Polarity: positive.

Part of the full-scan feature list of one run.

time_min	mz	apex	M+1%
6.52	548.374	2.7e4	28
6.52	564.298	1.1e4	28
6.52	267.648	8.9e3	-
6.52	268.656	6.3e3	-
6.52	305.664	8.6e3	38
6.52	327.287	7.3e3	-
6.53	594.353	1.5e4	-
6.53	518.259	3.3e4	-
6.53	498.229	8.6e3	-
6.54	281.662	2.6e4	-
6.54	373.875	7.5e3	-
6.54	539.284	7.2e3	51
6.54	331.126	6.2e3	-
6.54	514.306	5.9e3	58
6.55	289.654	2.4e4	29
6.55	623.296	2.1e4	27
6.55	283.261	1.2e4	-
6.55	314.643	9.8e3	49
6.55	331.624	6.8e3	-
6.55	805.000	5.7e3	84
6.55	322.631	2.4e4	36
6.55	283.265	1.1e4	-
6.55	528.363	1.0e4	-
6.55	489.276	6.5e3	-
6.55	535.836	6.2e3	-
6.55	399.178	6.2e3	-
6.55	490.283	5.7e3	-
6.56	629.313	2.0e4	27
6.56	406.277	1.6e4	17
6.56	452.372	8.8e3	30
6.56	331.620	6.2e3	36
6.56	544.762	9.6e3	-
6.56	644.262	6.9e3	-
6.56	427.304	5.7e3	-
6.57	535.327	1.3e4	52
6.57	579.810	6.1e3	30
6.57	510.585	1.5e4	-
6.57	594.306	5.7e3	-
6.58	274.653	3.8e4	-
6.58	319.135	1.1e4	28
6.58	563.298	9.5e3	-
6.58	637.265	1.5e4	27
6.59	581.306	2.2e4	26
6.59	621.298	1.6e4	26
6.59	491.282	7.8e3	-
6.59	512.308	4.5e4	54
6.59	440.409	1.8e4	32
6.59	518.320	1.7e4	-
6.59	414.357	1.3e4	28
6.60	562.246	1.9e4	-
6.60	252.640	1.9e4	-
6.60	461.230	1.4e4	-
6.60	414.353	1.4e4	26
6.60	504.819	6.6e3	-
6.60	534.338	6.6e3	50
6.62	310.310	1.7e4	22
6.62	270.609	1.3e4	-
6.62	505.321	2.8e4	52
6.62	243.647	2.8e4	-
6.62	443.250	2.7e4	-
6.62	482.234	2.3e4	-
6.62	965.561	1.9e4	49
6.62	446.302	1.5e4	23
6.62	465.921	1.2e4	-
6.62	244.146	1.1e4	-
6.62	502.762	7.6e3	23
6.62	244.645	7.1e3	-
6.63	443.245	2.7e4	-
6.63	270.605	1.4e4	-
6.63	592.328	1.1e4	-
6.63	265.676	1.1e4	39
6.63	390.276	9.4e3	25
6.63	508.784	8.5e3	-
6.63	625.392	6.0e3	32
6.63	525.307	4.7e4	-
6.63	471.283	1.3e4	-
6.63	525.817	1.2e4	-
6.63	547.340	8.1e3	-
6.64	548.608	3.0e4	-
6.64	309.279	3.0e4	-
6.64	586.324	1.5e4	26
6.64	468.531	1.0e4	-
6.64	655.327	6.1e3	32
6.64	528.343	5.0e4	-
6.64	272.659	2.9e4	37
6.64	632.323	8.6e3	31
6.64	285.674	8.0e3	-
6.64	463.213	7.5e3	-
6.64	506.589	6.4e3	-
6.65	313.271	6.7e3	20
6.65	450.296	1.8e4	20
6.66	488.357	1.9e4	-
6.66	253.633	1.4e4	-
6.66	490.286	1.3e4	-
6.66	810.562	5.7e3	42
6.66	375.249	2.1e4	18
6.66	736.482	7.0e3	-
6.67	275.664	1.0e4	-
6.67	611.299	6.1e3	-
6.67	594.308	2.5e4	29
